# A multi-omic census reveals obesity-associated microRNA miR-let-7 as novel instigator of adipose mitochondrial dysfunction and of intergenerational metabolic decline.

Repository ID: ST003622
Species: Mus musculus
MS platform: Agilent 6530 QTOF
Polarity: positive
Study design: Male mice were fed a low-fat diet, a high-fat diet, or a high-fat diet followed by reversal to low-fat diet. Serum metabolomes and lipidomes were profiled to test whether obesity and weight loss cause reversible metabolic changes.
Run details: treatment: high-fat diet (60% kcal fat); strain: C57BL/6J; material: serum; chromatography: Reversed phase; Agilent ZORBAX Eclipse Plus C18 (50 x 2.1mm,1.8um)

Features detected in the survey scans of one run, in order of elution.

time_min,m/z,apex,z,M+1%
7.61,480.236,1.1e3,-,-
7.61,273.164,7.6e2,-,-
7.61,429.313,7.3e2,-,-
7.61,298.345,7.0e2,-,-
7.62,391.279,1.2e3,-,-
7.62,323.126,1.0e3,-,-
7.62,399.210,9.2e2,-,-
7.62,424.363,6.9e2,-,-
7.62,380.330,7.3e2,-,-
7.63,261.131,8.6e2,-,-
7.63,257.304,8.4e2,-,-
7.64,417.296,1.2e3,-,-
7.64,103.131,1.1e3,-,-
7.64,100.185,7.3e2,-,-
7.64,664.454,6.7e2,-,-
7.65,844.517,1.2e3,-,-
7.65,121.174,8.3e2,-,-
7.65,276.169,1.2e3,-,-
7.65,379.263,8.0e2,-,-
7.65,232.170,7.9e2,-,-
7.66,100.157,1.2e3,-,-
7.66,458.275,1.3e3,-,-
7.66,217.104,1.3e3,-,-
7.67,90.977,2.6e3,-,-
7.67,496.338,1.1e3,-,-
7.67,544.344,6.8e2,-,-
7.67,122.092,1.4e3,-,-
7.67,800.494,1.2e3,-,-
7.67,182.190,1.1e3,-,-
7.67,135.001,9.8e2,-,-
7.67,178.121,8.7e2,-,-
7.67,405.297,7.1e2,-,-
7.68,261.133,1.1e3,-,-
7.68,455.305,1.0e3,-,-
7.68,917.416,9.6e2,-,-
7.68,182.187,9.4e2,-,-
7.68,756.469,8.9e2,1,52
7.68,339.269,8.0e2,-,-
7.68,896.494,9.6e2,-,-
7.68,352.337,9.0e2,-,-
7.69,294.182,8.0e2,-,-
7.69,501.168,7.9e2,-,-
7.69,128.153,7.7e2,-,-
7.69,229.274,6.9e2,-,-
7.69,522.600,8.8e2,-,-
7.69,712.442,6.8e2,-,-
7.70,294.179,1.2e3,-,-
7.70,383.203,7.5e2,-,-
7.71,443.306,2.0e3,-,-
7.71,458.280,1.4e3,-,-
7.71,430.914,7.7e2,-,-
7.71,997.692,6.9e2,-,-
7.71,121.141,1.6e3,-,-
7.71,480.236,1.1e3,-,-
7.72,723.509,7.7e2,-,-
7.72,430.912,7.5e2,-,-
7.72,64.081,9.1e2,-,-
7.72,229.272,8.2e2,-,-
7.73,485.196,9.9e2,-,-
7.73,663.463,9.3e2,-,-
7.73,65.020,7.6e2,-,-
7.73,150.025,9.1e2,-,-
7.73,298.347,8.0e2,-,-
7.74,915.415,3.2e3,1,67
7.74,147.986,7.6e2,-,-
7.74,263.079,6.7e2,-,-
7.75,417.300,1.5e3,-,-
7.75,145.114,6.9e2,-,-
7.76,167.033,8.5e2,-,-
7.76,216.922,7.6e2,-,-
7.76,634.449,8.3e2,-,-
7.76,158.155,7.8e2,-,-
7.77,121.172,7.7e2,-,-
7.77,434.334,1.8e3,-,-
7.77,441.460,1.5e3,-,-
7.77,158.964,1.2e3,-,-
7.77,522.353,8.3e2,-,-
7.77,459.283,8.2e2,-,-
7.77,294.939,7.2e2,-,-
7.78,352.335,8.8e2,-,-
7.78,943.991,2.2e3,1,20
7.78,341.358,8.1e2,-,-
7.79,362.925,8.4e2,-,-
7.79,128.150,7.8e2,-,-
7.79,383.202,7.4e2,-,-
7.81,227.127,1.6e3,-,-
7.81,471.275,9.5e2,-,-
7.81,251.047,2.9e3,-,-
7.81,448.346,8.8e2,-,-
7.81,363.166,8.6e2,-,-
7.81,360.338,7.0e2,-,-
7.82,522.348,7.3e2,-,-
7.82,544.335,6.9e2,-,-
7.82,406.204,1.6e3,-,-
7.82,147.982,1.1e3,-,-
7.82,430.914,7.5e2,-,-
7.83,65.018,7.1e2,-,-
7.83,147.985,9.5e2,-,-
7.85,430.319,7.5e2,-,-
7.85,216.922,6.7e2,-,-
7.85,228.269,3.6e3,1,18
7.85,480.232,1.2e3,-,-
7.85,391.285,1.1e3,-,-
7.85,861.610,1.0e3,-,-
7.85,294.937,8.4e2,-,-
7.85,469.386,7.8e2,-,-
7.86,443.304,1.8e3,-,-
7.86,406.206,1.6e3,-,-
7.86,122.094,1.3e3,-,-
7.87,363.310,1.1e3,-,-
7.87,380.337,2.9e3,1,28
7.87,385.291,2.5e3,1,34
7.87,485.195,1.3e3,-,-
7.87,363.316,9.1e2,-,-
7.87,810.564,7.4e2,-,-
7.88,501.160,9.3e2,-,-
7.88,732.543,7.9e2,-,-
7.88,271.153,7.0e2,-,-
7.89,473.342,1.2e3,1,37
7.89,436.189,1.1e3,-,-
7.89,468.392,2.2e3,-,-
7.89,227.125,1.9e3,-,-
7.89,151.095,7.0e2,-,-
7.90,424.363,2.7e3,1,37
7.90,336.309,1.4e3,-,-
7.90,417.296,1.1e3,-,-
7.90,688.519,1.6e3,-,-
7.90,352.333,8.8e2,-,-
7.91,391.276,1.1e3,-,-
7.91,121.168,8.7e2,-,-
7.92,644.491,1.8e3,1,44
7.92,455.312,1.2e3,-,-
7.92,459.278,8.2e2,-,-
7.92,239.152,8.0e2,-,-
7.92,509.287,7.9e2,-,-
7.93,273.225,1.9e3,-,-
7.93,342.371,1.3e3,-,-
7.93,261.133,8.3e2,-,-
7.93,878.481,8.2e2,-,-
7.93,355.284,7.6e2,-,-
7.94,600.467,2.9e3,1,36
7.94,226.952,2.5e3,-,-
7.94,332.207,6.9e2,-,-
7.94,605.427,6.8e2,-,-
7.94,443.309,1.9e3,-,-
7.95,722.507,1.1e3,-,-
7.95,340.362,1.8e3,-,-
7.95,923.013,1.5e3,-,-
7.95,561.393,9.3e2,-,-
7.96,256.300,4.3e3,1,18
7.96,556.443,3.2e3,1,28
7.96,459.286,1.0e3,-,-
7.96,263.077,7.5e2,-,-
7.97,352.340,9.4e2,-,-
7.97,427.252,1.7e3,-,-
7.97,276.170,1.3e3,-,-
7.97,501.170,1.1e3,-,-
7.97,517.373,1.0e3,-,-
7.97,834.465,7.9e2,1,61
7.98,127.111,8.2e2,-,-
7.98,458.278,1.7e3,-,-
7.98,790.430,8.6e2,-,-
7.98,792.427,6.7e2,-,-
7.99,473.344,1.4e3,-,-
7.99,405.285,1.1e3,-,-
7.99,429.318,3.3e3,1,28
7.99,391.283,1.3e3,-,-
7.99,294.179,1.2e3,-,-
7.99,121.169,1.0e3,-,-
7.99,186.981,7.9e2,-,-
7.99,459.273,7.8e2,-,-
7.99,151.093,7.6e2,-,-
7.99,746.406,6.9e2,-,-
8.00,357.241,2.9e3,-,-
8.00,401.266,2.1e3,-,-
8.00,57.071,1.7e3,-,-
8.00,407.332,1.3e3,-,-
8.00,195.123,1.2e3,-,-
8.00,522.352,7.4e2,-,-
8.00,422.325,2.7e3,-,-
8.00,501.161,8.7e2,-,-
8.00,352.334,8.2e2,-,-
8.00,615.454,7.4e2,-,-
8.01,121.139,1.8e3,-,-
8.01,480.233,1.7e3,-,-
8.01,239.152,1.1e3,-,-
8.01,894.485,7.6e2,1,56
8.01,834.453,7.2e2,-,-
8.01,943.991,1.9e3,1,28
8.01,417.300,1.4e3,1,38
8.01,722.501,9.9e2,-,-
8.01,678.471,9.4e2,-,-
8.01,659.482,7.2e2,2,70
8.02,85.102,4.0e3,-,-
8.02,158.154,2.0e3,-,-
8.02,480.239,1.8e3,-,-
8.02,130.158,1.7e3,-,-
8.02,167.035,9.5e2,-,-
8.02,496.349,9.2e2,-,-
8.02,810.556,8.8e2,1,50
8.02,438.377,8.6e2,-,-
8.03,114.067,1.8e3,-,-
8.03,350.327,1.3e3,-,-
8.03,128.151,1.2e3,-,-
8.03,394.351,9.4e2,-,-
8.03,447.346,2.4e3,1,42
8.03,150.027,1.5e3,-,-
8.03,766.535,1.3e3,-,-
8.03,663.453,1.0e3,-,-
8.03,352.338,7.5e2,-,-
8.04,637.967,9.1e2,-,-
8.04,615.462,7.6e2,-,-
8.06,457.281,1.8e3,-,-
8.06,480.233,1.2e3,-,-
8.06,429.308,9.9e2,-,-
8.06,473.330,7.5e2,-,-
8.08,273.165,9.0e2,-,-
8.09,135.004,8.7e2,-,-
8.09,455.308,1.6e3,-,-
8.10,722.502,9.1e2,1,43
8.10,128.151,6.7e2,-,-
8.10,227.127,2.2e3,-,-
8.10,341.270,1.1e3,-,-
8.10,216.924,9.5e2,-,-
8.11,294.178,8.0e2,-,-
8.12,480.232,7.2e2,-,-
8.13,900.444,1.0e3,-,-
8.13,341.265,8.4e2,-,-
8.13,271.154,6.9e2,-,-
8.13,766.532,6.9e2,-,-
8.14,104.107,3.0e3,-,-
8.14,276.170,8.6e2,-,-
8.14,457.299,7.3e2,-,-
8.15,473.328,7.8e2,-,-
8.15,838.840,1.2e3,-,-
8.15,969.727,6.7e2,-,-
8.16,485.191,1.7e3,-,-
8.16,1042.786,8.8e2,-,-
8.16,983.714,7.0e2,-,-
8.16,362.926,2.9e3,-,-
8.16,634.878,1.9e3,-,-
8.16,399.307,1.1e3,-,-
8.16,487.352,7.0e2,-,-
8.17,566.893,1.8e3,-,-
8.17,702.864,1.5e3,-,-
8.17,770.850,1.5e3,-,-
8.17,1042.798,8.2e2,-,-
8.17,727.459,7.0e2,-,-
8.17,941.704,9.6e2,-,-
8.17,135.001,9.5e2,-,-
8.18,430.915,3.2e3,-,-
8.18,294.939,2.4e3,-,-
8.18,498.901,2.2e3,-,-
8.18,899.443,1.9e3,1,72
8.18,216.924,1.1e3,-,-
8.18,906.825,1.0e3,-,-
8.18,135.004,9.9e2,-,-
8.18,997.701,9.0e2,-,-
8.19,509.286,1.3e3,-,-
8.20,311.927,1.6e3,-,-
8.20,379.915,9.9e2,-,-
8.20,456.310,8.3e2,-,-
8.20,464.890,8.3e2,-,-
8.20,393.296,8.2e2,-,-
8.20,305.156,8.0e2,-,-
8.20,663.455,7.8e2,-,-
8.20,243.941,4.1e3,-,-
8.20,331.098,1.2e3,-,-
8.20,396.907,1.2e3,-,-
8.20,685.437,8.0e2,1,55
8.20,620.424,7.1e2,-,-
8.20,383.200,7.0e2,-,-
8.21,175.953,2.3e3,-,-
8.21,328.916,1.0e3,-,-
8.21,683.420,7.4e2,-,-
8.21,771.475,6.8e2,-,-
8.21,277.920,2.3e3,-,-
8.21,181.948,2.1e3,-,-
8.21,413.892,1.1e3,-,-
8.21,862.600,7.0e2,-,-
8.22,247.883,2.4e3,-,-
8.22,439.819,1.8e3,-,-
8.22,619.426,9.0e2,-,-
8.22,158.154,7.1e2,-,-
8.22,873.614,7.0e2,1,68
8.22,227.124,2.6e3,-,-
8.22,455.302,1.6e3,-,-
8.22,575.409,1.4e3,-,-
8.22,685.425,7.1e2,-,-
8.22,576.397,7.0e2,-,-
8.23,162.906,3.2e3,-,-
8.23,165.925,1.6e3,-,-
8.23,233.911,1.4e3,-,-
8.23,485.186,1.2e3,1,37
8.23,531.384,1.1e3,-,-
8.23,173.077,1.0e3,-,-
8.23,269.863,7.3e2,-,-
8.24,82.944,3.4e3,-,-
8.24,261.130,2.5e3,-,-
8.24,399.306,1.9e3,-,-
8.24,206.892,1.7e3,-,-
8.24,487.354,1.1e3,-,-
8.24,487.169,8.6e2,-,-
8.24,349.184,8.2e2,-,-
8.24,184.886,7.2e2,-,-
8.24,218.918,1.9e3,-,-
8.24,355.280,1.8e3,-,-
8.24,899.440,1.6e3,-,-
8.24,901.420,1.5e3,-,-
8.25,379.111,3.0e3,-,-
8.25,352.894,1.8e3,-,-
8.25,343.130,3.9e3,1,24
8.25,447.099,2.2e3,-,-
8.25,420.882,2.1e3,-,-
8.25,624.845,1.8e3,-,-
8.25,556.854,1.4e3,-,-
8.25,760.823,1.2e3,-,-
8.25,583.071,1.0e3,-,-
8.25,896.787,9.6e2,-,-
8.25,1032.758,8.3e2,-,-
8.26,104.107,2.9e3,-,-
8.26,411.115,2.1e3,-,-
8.26,479.104,1.2e3,-,-
8.26,515.089,1.1e3,-,-
8.26,547.089,1.1e3,-,-
8.26,105.042,6.9e2,-,-
8.26,194.117,1.8e3,-,-
8.27,1042.798,3.9e3,1,28
8.27,872.830,7.3e2,-,-
8.28,215.126,3.2e3,1,13
8.28,609.277,9.3e2,-,-
8.28,1008.804,7.8e2,-,-
8.28,355.154,1.8e3,-,-
8.28,514.876,1.5e3,-,-
8.29,242.925,2.9e3,-,-
8.29,650.850,1.2e3,-,-
8.29,363.930,7.9e2,-,-
8.29,310.915,7.8e2,-,-
8.29,174.936,7.8e2,-,-
8.30,378.904,1.4e3,-,-
8.30,990.779,1.2e3,-,-
8.30,833.058,1.2e3,-,-
8.30,718.836,1.0e3,-,-
8.30,922.800,9.9e2,-,-
8.30,969.032,8.9e2,-,-
8.30,854.810,8.7e2,-,-
8.30,455.310,8.2e2,-,-
8.30,1037.021,7.7e2,-,-
8.30,629.098,2.3e3,1,31
8.30,697.082,1.9e3,1,26
8.30,373.124,1.0e3,-,-
8.30,901.050,9.5e2,1,48
8.30,922.787,9.0e2,-,-
8.30,459.276,8.2e2,-,-
8.31,561.111,3.2e3,1,25
8.31,765.068,1.5e3,-,-
8.31,242.926,3.0e3,-,-
8.31,446.888,1.6e3,-,-
8.31,786.820,9.5e2,-,-
8.31,691.311,9.3e2,-,-
8.32,399.180,2.2e3,-,-
8.32,943.996,1.0e3,-,-
8.32,399.301,9.4e2,-,-
8.32,106.951,9.2e2,-,-
8.33,339.156,1.8e3,-,-
8.33,582.862,1.1e3,-,-
8.33,114.069,9.6e2,-,-
8.33,439.153,2.7e3,1,30
8.33,273.167,1.9e3,-,-
8.33,394.350,7.1e2,-,-
8.34,421.225,2.4e3,-,-
8.34,443.207,1.5e3,-,-
8.34,336.310,1.4e3,-,-
8.34,149.128,1.4e3,-,-
8.34,575.127,1.4e3,-,-
8.34,711.101,1.1e3,-,-
8.34,178.124,9.9e2,-,-
8.34,145.080,9.4e2,-,-
8.34,387.138,8.7e2,-,-
8.34,118.121,8.6e2,-,-
8.34,103.131,7.8e2,-,-
8.35,130.159,4.2e3,1,13
8.35,439.149,2.8e3,-,-
8.35,507.140,2.3e3,1,28
8.35,643.113,1.1e3,-,-
8.35,847.069,1.1e3,-,-
8.35,711.092,9.1e2,-,-
8.35,609.276,7.5e2,-,-
8.35,455.301,7.1e2,-,-
8.35,779.085,6.9e2,-,-
8.35,182.190,2.7e3,-,-
8.35,434.197,1.7e3,-,-
8.35,380.339,1.0e3,-,-
8.35,150.113,7.4e2,-,-
8.35,147.110,7.2e2,-,-
8.36,304.301,3.1e3,-,-
8.36,341.357,1.5e3,-,-
8.36,356.352,1.1e3,-,-
8.36,200.238,1.1e3,-,-
8.36,290.268,8.8e2,-,-
